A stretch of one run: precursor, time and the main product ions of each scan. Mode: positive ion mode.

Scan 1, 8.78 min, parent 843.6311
<mass_to_charge>843.6262 479.2245 650.7973 195.0042 841.4254 549.3234 270.2379 301.2043 634.8367 417.9515</mass_to_charge>
<height>100 4 4 4 4 4 3 3 3 3</height>

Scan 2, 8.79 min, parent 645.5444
<mass_to_charge>645.5374 270.2434 402.3186 495.4533 445.3650 271.2437 643.4680 643.3045 496.4586 403.3211</mass_to_charge>
<height>100 99 68 46 29 18 16 13 12 11</height>

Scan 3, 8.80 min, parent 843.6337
<mass_to_charge>843.6260 764.5607 393.2058 809.4402 777.4285 415.2780 555.2442 395.1711 295.1280 343.1247</mass_to_charge>
<height>100 8 7 6 6 5 5 4 4 4</height>

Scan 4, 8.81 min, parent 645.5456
<mass_to_charge>270.2423 645.5385 445.3618 402.3228 495.4543 314.2671 643.4365 226.2155 403.3198 271.2452</mass_to_charge>
<height>100 59 41 22 21 18 16 15 15 13</height>

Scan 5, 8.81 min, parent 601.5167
<mass_to_charge>270.2402 601.5178 401.3344 495.4491 358.2905 271.2448 402.3409 419.3411 359.2930 227.1990</mass_to_charge>
<height>100 80 33 29 28 18 14 10 9 8</height>

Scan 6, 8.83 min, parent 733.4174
<mass_to_charge>733.4134 730.5093 614.4598 233.1428 220.9323 630.4656 95.0867 729.5044 614.4974 633.5077</mass_to_charge>
<height>100 4 4 4 3 3 3 3 3 3</height>

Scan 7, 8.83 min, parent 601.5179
<mass_to_charge>270.2405 601.5124 358.2926 495.4473 401.3346 227.2040 271.2457 496.4567 402.3404 298.2702</mass_to_charge>
<height>100 76 31 25 21 18 15 14 12 12</height>

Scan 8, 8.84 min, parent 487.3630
<mass_to_charge>487.3609 485.2890 485.7792 341.7325 424.1668 213.0345 347.8562 335.2185 314.2794 470.2776</mass_to_charge>
<height>100 21 16 11 10 10 9 9 9 8</height>

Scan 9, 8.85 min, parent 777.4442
<mass_to_charge>777.4399 451.4268 226.2174 452.4298 651.4568 227.2167 774.5378 577.4254 773.5347 453.4497</mass_to_charge>
<height>100 17 16 11 7 7 6 5 5 4</height>

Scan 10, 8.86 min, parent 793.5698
<mass_to_charge>793.5663 777.6174 226.2215 451.4231 789.5113 452.4264 577.4532 131.0742 349.1868 759.5658</mass_to_charge>
<height>100 36 23 20 10 8 7 7 6 6</height>

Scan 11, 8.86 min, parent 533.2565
<mass_to_charge>533.2545 531.3881 531.3487 507.2737 515.2407 447.2184 517.2587 493.3250 448.2255 463.2931</mass_to_charge>
<height>100 50 31 23 23 23 17 17 13 11</height>

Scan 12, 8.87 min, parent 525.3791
<mass_to_charge>525.3760 523.5994 522.5935 243.1188 509.4019 425.9770 225.2191 521.8505 310.2943 217.2003</mass_to_charge>
<height>100 11 10 2 2 1 1 1 1 1</height>

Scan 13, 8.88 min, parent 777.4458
<mass_to_charge>777.4393 198.1876 651.4535 226.2150 773.5395 451.4289 711.5422 774.5477 408.2794 657.4855</mass_to_charge>
<height>100 9 8 6 6 5 5 4 4 4</height>

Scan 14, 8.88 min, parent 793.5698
<mass_to_charge>793.5651 789.5365 451.4250 226.2164 183.1124 778.6243 226.9548 399.3129 478.2491 660.4239</mass_to_charge>
<height>100 13 13 9 7 7 7 7 6 6</height>

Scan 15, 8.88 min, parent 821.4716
<mass_to_charge>821.4653 755.5737 756.5784 818.5758 819.4611 584.3974 611.4169 349.2513 173.0289 722.5369</mass_to_charge>
<height>100 20 14 9 9 8 8 7 7 7</height>

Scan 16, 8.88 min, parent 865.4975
<mass_to_charge>865.4949 863.5671 764.5715 799.5978 863.5846 226.9588 862.5733 230.9995 460.0450 413.2369</mass_to_charge>
<height>100 16 15 14 13 12 12 11 11 11</height>

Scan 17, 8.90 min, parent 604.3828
<mass_to_charge>604.3790 557.3784 309.2732 602.3995 477.3141 601.8984 517.3525 586.4174 558.3893 279.1961</mass_to_charge>
<height>100 34 24 24 22 20 20 19 18 17</height>

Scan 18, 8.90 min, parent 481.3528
<mass_to_charge>481.3503 292.7772 284.1239 214.1808 478.2360 478.5276 254.2755 391.8905 444.8136 451.2634</mass_to_charge>
<height>100 5 5 4 4 4 4 4 4 4</height>

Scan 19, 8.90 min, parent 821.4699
<mass_to_charge>821.4674 755.5736 756.5782 417.3406 819.4759 247.0940 817.5587 757.5803 131.0879 262.0912</mass_to_charge>
<height>100 44 14 9 8 7 7 7 6 6</height>

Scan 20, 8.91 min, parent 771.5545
<mass_to_charge>771.5504 297.2776 676.5090 362.9278 622.3469 675.4972 147.0800 142.0690 566.8892 470.8049</mass_to_charge>
<height>100 23 17 13 12 11 10 9 9 9</height>

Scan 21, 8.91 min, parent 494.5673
<mass_to_charge>494.5641 292.9202 293.2235 459.3195 171.0788 271.1507 324.1394 418.2811 488.2682 432.3761</mass_to_charge>
<height>100 9 8 8 7 7 7 7 7 7</height>

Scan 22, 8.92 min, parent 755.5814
<mass_to_charge>755.5762 305.1562 676.5023</mass_to_charge>
<height>100 1 1</height>

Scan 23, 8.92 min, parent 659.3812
<mass_to_charge>659.3758 657.4533 539.4264 540.4271 481.3852 657.3731 541.4334 309.2929 144.0709 227.2035</mass_to_charge>
<height>100 73 63 19 13 10 4 4 3 3</height>

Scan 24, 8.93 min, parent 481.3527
<mass_to_charge>481.3499 437.3035 465.3725 440.3205 131.0513 436.4700 296.2540 147.0798 209.0359 321.2003</mass_to_charge>
<height>100 10 9 9 8 7 6 6 6 6</height>

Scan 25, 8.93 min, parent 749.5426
<mass_to_charge>749.5367 733.5925 226.2156 451.4262 745.5796 734.5956 533.4130 747.5049 198.1937 204.1243</mass_to_charge>
<height>100 25 16 14 7 7 7 7 5 4</height>

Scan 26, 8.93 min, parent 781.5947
<mass_to_charge>781.5906 333.2480 778.4415 779.4446 581.4171 417.3394 215.0908 778.5207 539.3651 763.5746</mass_to_charge>
<height>100 30 30 29 24 18 17 16 15 14</height>

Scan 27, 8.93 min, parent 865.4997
<mass_to_charge>865.4968 863.5789 863.5598 847.1224 739.4991 862.5188 229.2089 607.3829 819.3686 155.0737</mass_to_charge>
<height>100 27 24 15 13 11 11 10 10 10</height>

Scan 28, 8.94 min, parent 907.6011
<mass_to_charge>907.5963 903.5889 807.5810 226.9508 808.5758 904.6218 442.2605 405.2443 513.3057 375.0463</mass_to_charge>
<height>100 25 21 17 13 12 12 11 11 11</height>

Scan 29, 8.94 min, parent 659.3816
<mass_to_charge>659.3765 657.4539 539.4275 540.4294 481.3838 657.5433 657.3755 297.0010 161.1320 209.0444</mass_to_charge>
<height>100 69 49 23 7 6 6 6 5 5</height>

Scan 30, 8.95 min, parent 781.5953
<mass_to_charge>781.5895 779.4445 417.3397 711.5450 333.2477 777.4379 377.2769 155.0698 763.5712 778.4379</mass_to_charge>
<height>100 27 24 22 21 21 20 19 18 17</height>

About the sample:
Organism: Cyanobacteria
Acquired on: maXis
Preparation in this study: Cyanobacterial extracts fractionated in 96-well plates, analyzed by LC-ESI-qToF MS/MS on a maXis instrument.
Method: LC-ESI-qToF MS/MS, maXis
Title: Cyanobacteria
